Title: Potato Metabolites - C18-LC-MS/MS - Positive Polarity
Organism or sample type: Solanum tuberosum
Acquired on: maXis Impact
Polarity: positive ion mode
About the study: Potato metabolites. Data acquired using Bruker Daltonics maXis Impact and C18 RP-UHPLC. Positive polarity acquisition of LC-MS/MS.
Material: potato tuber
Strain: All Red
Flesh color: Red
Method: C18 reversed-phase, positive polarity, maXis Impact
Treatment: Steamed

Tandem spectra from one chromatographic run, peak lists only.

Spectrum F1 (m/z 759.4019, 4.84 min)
strong (>30%): 271.058 287.055 759.396
medium (5-30%): 84.082 120.080 129.102 147.075 183.152 226.118 227.104 244.129 246.147 272.062 288.058 326.171 340.181 341.147 671.342

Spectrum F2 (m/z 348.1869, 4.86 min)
strong (>30%): 123.044 222.113
medium (5-30%): 112.111 124.047 137.059 165.055 223.116 293.188
weak (<5%): 100.076 129.137 136.074 255.108 294.191

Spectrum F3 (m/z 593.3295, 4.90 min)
strong (>30%): 84.082 129.102 136.075 271.061
medium (5-30%): 119.048 137.080 155.083 185.128 200.105 201.121 216.136 217.137 251.104 253.167 345.180 435.718 476.233 572.286

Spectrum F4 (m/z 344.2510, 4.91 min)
strong (>30%): 86.095 185.163
medium (5-30%): 132.100 186.167 213.157 231.168 232.171

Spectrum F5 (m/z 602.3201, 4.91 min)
strong (>30%): 129.100 159.074 171.147 199.140 216.099 276.168 330.138
medium (5-30%): 84.078 120.079 136.075 147.111 172.072 172.149 186.120 229.090 260.197 285.117 535.358

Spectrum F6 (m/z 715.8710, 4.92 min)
strong (>30%): 157.132 172.069 185.126 243.106 314.142
medium (5-30%): 86.095 183.146 215.112 226.080 228.133 299.167 300.165 313.147 356.188 379.191 530.298 677.364 715.870

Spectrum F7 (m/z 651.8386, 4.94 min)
strong (>30%): 157.131 172.068 185.125 243.104
medium (5-30%): 86.095 110.070 120.079 129.099 136.073 144.075 171.146 183.145 201.125 211.140 287.144 300.162 311.161 549.304

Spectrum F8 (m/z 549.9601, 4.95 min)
strong (>30%): 86.094 120.079 129.101 136.074 183.108 185.124 201.119 215.135
medium (5-30%): 147.074 157.131 173.130 175.066 207.106 211.103 226.115 235.101 240.136 254.143

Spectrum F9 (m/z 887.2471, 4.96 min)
strong (>30%): 271.057
medium (5-30%): 272.059 433.105 725.194 726.197 887.245

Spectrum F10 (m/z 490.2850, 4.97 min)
strong (>30%): 126.052 129.100 169.130 183.146 197.124 226.150 328.216
medium (5-30%): 102.054 136.072 147.041 171.074 189.083 199.069 211.141 254.144 271.056 296.120 353.210

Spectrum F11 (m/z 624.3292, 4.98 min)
strong (>30%): 622.017
medium (5-30%): 393.962 477.982 539.995
weak (<5%): 136.072 558.005

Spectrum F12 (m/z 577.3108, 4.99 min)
strong (>30%): 129.100 147.073 185.162 570.312
medium (5-30%): 120.078 130.047 183.146 187.104 207.109 215.098 276.165 284.117 326.165 341.139 358.165 491.251 502.288 571.314

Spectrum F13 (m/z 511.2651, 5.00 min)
strong (>30%): 84.079 120.078 129.100 130.047 136.072 183.110 201.118 205.092 222.120 226.112 326.165 358.164
medium (5-30%): 147.074 183.145 207.109 211.139 295.133 455.218

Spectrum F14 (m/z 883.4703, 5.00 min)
strong (>30%): 271.056
medium (5-30%): 433.104 725.192
weak (<5%): 272.058

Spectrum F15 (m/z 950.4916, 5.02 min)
strong (>30%): 271.057 301.066 452.205 470.215 950.492
medium (5-30%): 177.051 197.090 215.098 268.124 286.134 302.070 369.169 387.180 433.105 463.112 583.300 755.206 917.256

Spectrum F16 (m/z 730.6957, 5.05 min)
strong (>30%): 120.078 129.099 186.085 231.108 243.132 249.122 271.058 277.115 430.274
medium (5-30%): 84.083 136.075 147.046 157.134 159.077 215.136 315.129 316.132 545.295

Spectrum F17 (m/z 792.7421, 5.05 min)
strong (>30%): 792.740
medium (5-30%): 86.097 120.080 159.088 195.072 216.096 230.112 271.058 299.127 410.168 438.243 459.159 486.251 693.353 738.387 787.059 787.404 787.725

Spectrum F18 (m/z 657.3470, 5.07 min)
strong (>30%): 129.101 209.092 226.118 486.254 635.828 657.348
medium (5-30%): 120.079 136.075 172.071 183.149 201.123 211.144 243.145 261.155 375.197 486.758 607.318 651.674

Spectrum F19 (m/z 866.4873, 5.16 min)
strong (>30%): 866.488
weak (<5%): 121.031 147.043 163.075 177.055 178.056 271.060 272.066 283.063 288.101 289.073 293.101 323.110 401.091 844.435 863.980 864.471 864.489

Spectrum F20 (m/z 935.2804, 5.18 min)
strong (>30%): 147.043 177.054 271.061 289.070 305.101 323.113
medium (5-30%): 121.029 129.102 272.061 287.055 293.100 324.113 509.242 673.333 755.223 805.384 806.373 919.454

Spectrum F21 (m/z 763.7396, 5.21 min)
strong (>30%): 120.079 129.102 136.075 201.123 446.732 447.238 489.281 503.274 761.387
medium (5-30%): 104.056 202.118 205.118 389.218 447.736 503.776 504.279 559.816 610.328

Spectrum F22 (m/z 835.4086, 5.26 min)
strong (>30%): 120.078 173.127 186.084 201.122 243.128 249.119 271.056 276.130 277.114 300.150 315.125 347.171 428.215 679.338 763.357 763.847 764.352 835.406

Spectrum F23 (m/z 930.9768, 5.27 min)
strong (>30%): 271.057 616.320 930.974
medium (5-30%): 147.042 217.128 219.128 245.123 293.097 299.132 346.171 398.198 415.190 562.240 617.314 808.428 821.910 865.442 922.472

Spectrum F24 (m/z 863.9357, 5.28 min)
strong (>30%): 863.934
medium (5-30%): 129.102 183.144 209.085 211.139 212.149 271.058 293.098 326.169 486.247 558.239 607.310 806.901 842.423 855.416 855.922 856.424 862.434

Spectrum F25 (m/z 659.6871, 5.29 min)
strong (>30%): 120.078 129.098 136.072 169.096 183.148 186.123 191.115 211.141 262.114 277.171 316.158 529.268
medium (5-30%): 197.125 214.122 251.146 310.207 643.345 659.680

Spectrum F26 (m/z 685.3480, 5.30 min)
strong (>30%): 136.075 278.112 391.194
medium (5-30%): 86.094 147.042 182.079 199.177 200.140 227.173 228.132 233.090 250.116 261.084 271.175 279.114 295.163 346.172 392.196

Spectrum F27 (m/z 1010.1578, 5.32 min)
strong (>30%): 110.071 147.042 159.089 164.080 181.105 209.100 271.057 293.098 306.116 324.127 435.224 541.109 966.628 1005.907 1010.153
medium (5-30%): 130.060 213.086 638.287

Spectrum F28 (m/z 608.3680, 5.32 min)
strong (>30%): 156.075 227.137 269.157 340.220 608.369
medium (5-30%): 86.096 110.069 129.101 136.075 147.043 157.078 159.090 228.141 251.148 270.159 293.101 312.225 341.223

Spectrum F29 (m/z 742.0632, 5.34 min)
strong (>30%): 472.284 473.286
medium (5-30%): 86.097 129.101 157.095 169.132 183.149 185.091 197.127 203.064 274.105 300.116 371.153 425.238 454.188 472.201 704.367 742.061

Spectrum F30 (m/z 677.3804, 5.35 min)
strong (>30%): 136.074 141.102 169.096 261.123 332.157 344.159 362.167 415.191 433.204 546.291 677.380
medium (5-30%): 187.145 215.137 233.129 416.200 491.280 518.292 528.278

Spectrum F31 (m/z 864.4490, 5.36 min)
strong (>30%): 185.164 213.158 227.102 701.827 702.330
medium (5-30%): 175.118 199.106 214.161 326.170 326.241 340.186 385.254 556.315 702.831 758.373 758.874 799.404 864.449

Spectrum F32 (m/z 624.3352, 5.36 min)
strong (>30%): 622.024
medium (5-30%): 120.079 129.101 136.074 166.085 185.163 187.106 253.117 326.169 477.984 540.002 558.013 570.321
weak (<5%): 183.149 393.965 455.984

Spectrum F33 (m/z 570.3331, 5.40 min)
strong (>30%): 86.097 120.079 129.102 136.075 147.040 183.145 185.162 212.104 213.156 227.098 325.184 326.168 327.204
medium (5-30%): 137.075 187.105 211.142 266.150 312.147

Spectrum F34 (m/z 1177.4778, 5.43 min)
strong (>30%): 147.039 271.056 293.098 433.108 1069.922 1070.420
medium (5-30%): 110.074 129.100 204.084 272.055 275.086 313.061 435.212 563.229 884.466 1055.952 1069.431 1070.698

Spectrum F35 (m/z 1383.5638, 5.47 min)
strong (>30%): 221.101 249.098 435.162 1383.565
medium (5-30%): 110.070 166.058 271.060 320.134 435.220 436.162 617.295 1325.189 1358.566 1377.221 1377.562 1377.897 1378.234 1378.543

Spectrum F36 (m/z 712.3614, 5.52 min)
strong (>30%): 263.139
medium (5-30%): 86.098 110.073 120.079 129.102 155.115 169.134 173.127 186.123 201.123 264.142 363.707 377.705 425.241 472.203 543.307 543.810 617.335

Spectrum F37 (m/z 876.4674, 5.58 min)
strong (>30%): 120.081 129.100 169.097 876.470
medium (5-30%): 86.095 110.073 138.061 152.151 168.073 185.127 215.137 279.107 295.109 433.210 457.186 542.237 640.381 690.389

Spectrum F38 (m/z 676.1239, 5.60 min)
strong (>30%): 136.076 185.165 199.108 201.122 213.159 227.103 326.171
medium (5-30%): 86.096 129.101 130.084 183.149 211.143 214.161 228.106 251.103 279.098 594.819 622.835

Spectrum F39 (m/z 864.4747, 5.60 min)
strong (>30%): 864.475
medium (5-30%): 127.087 860.475 861.485 862.478
weak (<5%): 86.098 120.079 129.102 185.164 201.124 253.198 406.718 486.744 558.324 701.329 759.394 759.899 760.389

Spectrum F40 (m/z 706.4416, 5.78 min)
strong (>30%): 706.441
weak (<5%): 129.101 136.073 263.136 398.336 704.425

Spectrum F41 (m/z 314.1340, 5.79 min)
strong (>30%): 117.032 121.061 145.028 177.051
medium (5-30%): 89.037 91.052 93.072 98.969 103.052 122.068 122.875 124.105 140.984 146.030 149.057 178.054 201.002 219.013

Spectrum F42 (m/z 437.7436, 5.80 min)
strong (>30%): 398.336 399.339
medium (5-30%): 98.095 129.053 400.341 437.743
weak (<5%): 85.028

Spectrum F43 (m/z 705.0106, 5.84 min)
strong (>30%): 136.073 263.137 264.139
medium (5-30%): 84.080 86.096 120.080 129.102 137.075 152.140 173.130 199.107 226.116 227.110 244.127 245.127 308.125 341.143 589.203

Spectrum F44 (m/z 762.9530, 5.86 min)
strong (>30%): 129.102 141.101 173.128 187.145 201.123 215.139 245.185 252.135 270.145 412.290 514.319
medium (5-30%): 86.098 159.087 169.094 337.223 355.231 515.328 688.895

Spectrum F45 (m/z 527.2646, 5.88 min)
strong (>30%): 110.071 120.081 166.086 173.129 217.133
medium (5-30%): 121.083 129.102 201.123 218.138 245.129 253.093 338.182 354.652 368.119 422.202 453.206 514.745 522.261

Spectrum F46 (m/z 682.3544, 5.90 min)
strong (>30%): 120.079 129.102 173.128 217.133 218.150 235.104 245.128 344.198 365.107 411.248 463.267 491.263 622.030
medium (5-30%): 84.081 201.123 247.142 478.305 577.374

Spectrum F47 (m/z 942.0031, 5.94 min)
strong (>30%): 218.150 938.510 939.515 942.000
medium (5-30%): 120.080 129.102 173.128 201.123 217.132 245.128 331.233 344.198 430.194 478.301 703.352 821.490 894.520 895.521

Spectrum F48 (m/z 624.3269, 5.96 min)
strong (>30%): 622.029
medium (5-30%): 129.102 173.129 217.133 245.129 247.143 344.196 540.005 558.017
weak (<5%): 120.080 218.147

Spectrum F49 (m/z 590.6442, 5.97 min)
strong (>30%): 120.081 129.101 217.133 218.146 219.148 245.129 247.143 344.196 411.248 491.266
medium (5-30%): 187.105 215.105 244.130 246.133 345.202 359.157 463.273 474.187

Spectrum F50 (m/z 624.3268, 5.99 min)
strong (>30%): 622.028
medium (5-30%): 129.102 173.128 477.989 540.005
weak (<5%): 344.199 558.019

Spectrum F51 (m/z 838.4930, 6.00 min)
strong (>30%): 838.493
medium (5-30%): 110.073 129.101 145.051 163.063 185.127 197.128 217.134 225.128 227.098 227.179 233.154 297.182 299.206 315.184 325.114 354.169 826.988

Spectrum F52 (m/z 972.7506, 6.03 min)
strong (>30%): 145.050 163.061 228.133 245.129 271.243 325.115 509.274 510.279 585.810 970.020 970.527 971.025
medium (5-30%): 183.152 217.133 227.107 344.195 542.255 971.180

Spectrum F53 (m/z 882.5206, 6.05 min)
strong (>30%): 882.519
medium (5-30%): 84.079 129.104 136.075 197.126 265.151 271.057 666.371 880.505
weak (<5%): 88.076 175.087 199.108 284.139 482.240 728.404 785.861 806.418 879.162

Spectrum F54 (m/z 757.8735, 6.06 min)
strong (>30%): 157.132 185.131 245.128 314.172 344.197 393.247 736.441
medium (5-30%): 129.102 145.046 217.136 243.134 246.180 360.105 429.213 463.268 491.261 492.319 588.326

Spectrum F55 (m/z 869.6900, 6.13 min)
strong (>30%): 104.052 187.071 199.071 228.135 245.127 246.091 258.104 260.194 261.088 288.118 315.132 357.176 414.198 542.254 673.386 674.397 772.457 866.502

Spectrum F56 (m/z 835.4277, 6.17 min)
strong (>30%): 120.080 217.134 245.129 265.154 344.197 509.274
medium (5-30%): 84.080 166.085 173.128 183.110 201.123 218.137 246.133 247.144 282.178 510.281 559.270 658.304

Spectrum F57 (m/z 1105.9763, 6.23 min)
strong (>30%): 116.072 217.133 1092.719 1105.978
medium (5-30%): 86.095 136.072 143.120 145.059 245.127 860.105 1056.481 1061.411 1065.203 1067.996 1084.977 1092.217 1097.706 1101.470

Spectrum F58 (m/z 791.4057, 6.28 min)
strong (>30%): 120.082 129.104 136.075 166.087 217.133 235.107 245.127 265.154 344.200 509.275
medium (5-30%): 233.165 240.135 246.133 266.153 476.297 511.270 654.655 702.361

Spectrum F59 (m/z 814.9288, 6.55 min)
strong (>30%): 120.081 183.116 185.167 229.118 258.108 276.133 326.168 357.179 358.136 358.153 375.189 405.172 448.229 570.281 571.288
medium (5-30%): 241.087 244.095 340.157

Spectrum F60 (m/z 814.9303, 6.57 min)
strong (>30%): 118.087 120.079 165.101 183.113 229.119 244.092 247.128 258.108 276.135 326.171 357.177 358.167 375.187 448.229 570.285
medium (5-30%): 185.163 327.198 425.241

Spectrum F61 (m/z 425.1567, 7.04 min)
strong (>30%): 425.155
medium (5-30%): 102.091 121.064 137.064 137.080 171.107 225.099 225.286 238.171 251.987 294.109 309.084 322.088 328.198 363.147 365.138 370.213 382.421

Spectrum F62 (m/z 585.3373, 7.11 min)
strong (>30%): 159.063 216.123
medium (5-30%): 61.941 99.050 102.087 120.084 123.116 125.104 129.104 160.072 170.076 176.147 186.124 217.130 371.218 454.289 558.040 585.336

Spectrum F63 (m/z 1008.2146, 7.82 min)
strong (>30%): 622.028
medium (5-30%): 121.082 198.129 235.148 266.127 293.213 294.213 323.045 323.195 387.195 409.168 623.029 724.101 754.958 780.715 923.910 972.533 1006.236

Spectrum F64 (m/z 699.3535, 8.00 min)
strong (>30%): 699.353
medium (5-30%): 84.082 129.099 537.304
weak (<5%): 144.062 147.039 205.154 244.122 251.104 323.070 336.261 359.013 365.009 408.256 538.302 622.034 623.027 685.918

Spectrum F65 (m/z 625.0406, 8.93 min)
strong (>30%): 622.029 623.030
medium (5-30%): 393.970 475.997 477.989 540.005 558.017
weak (<5%): 455.985 541.013

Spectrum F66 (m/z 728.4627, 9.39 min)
strong (>30%): 728.466
medium (5-30%): 104.065 106.072 208.115 234.177 261.143 353.119 368.849 372.957 457.988 471.230 580.283 587.852 605.325 688.358 692.679 706.954 707.388

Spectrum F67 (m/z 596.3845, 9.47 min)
strong (>30%): 596.384
medium (5-30%): 156.943 177.017 188.064 199.089 238.988 284.159 352.021 355.953 390.099 393.023 405.950 416.165 417.159 422.901 469.264 523.324 593.312

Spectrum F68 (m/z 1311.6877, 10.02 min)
strong (>30%): 552.497 553.499
medium (5-30%): 162.076 183.864 261.037 271.126 295.054 317.087 437.062 554.500 598.134 599.137 760.200 1149.643 1150.636 1151.613 1152.600 1311.706

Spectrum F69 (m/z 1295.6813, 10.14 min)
strong (>30%): 162.078 536.502 537.508
medium (5-30%): 151.047 261.036 262.042 301.282 324.237 537.308 538.510 580.159 598.137 599.127 649.266 760.189 922.285 1133.640 1134.650

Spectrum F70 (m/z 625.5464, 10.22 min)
strong (>30%): 622.028 623.032
medium (5-30%): 125.992 331.951 393.967 455.986 475.990 477.988 540.006 541.012 558.022 624.031
weak (<5%): 267.946 333.949 414.988 478.996 623.374

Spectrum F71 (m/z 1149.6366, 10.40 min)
strong (>30%): 552.500 553.499 598.136
medium (5-30%): 162.076 261.035 280.269 298.275 409.982 554.505 599.149 1149.631
weak (<5%): 133.105 225.111 261.853 804.212 1062.914

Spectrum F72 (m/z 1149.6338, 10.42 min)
strong (>30%): 552.498 553.501
medium (5-30%): 162.076 261.038 554.504 598.138 1149.635

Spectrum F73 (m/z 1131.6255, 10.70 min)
strong (>30%): 516.479 534.485 535.487 1131.625
medium (5-30%): 144.066 162.074 261.035 262.257 268.970 291.679 504.154 517.482 533.462 536.508 598.134 599.159 776.512 954.545

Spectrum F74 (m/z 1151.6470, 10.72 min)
strong (>30%): 554.513 555.517
medium (5-30%): 162.078 261.038 300.290 554.669 554.768 556.515 598.140 599.149 600.108 600.158 620.116 664.607 1151.647
weak (<5%): 283.289 459.193 956.877
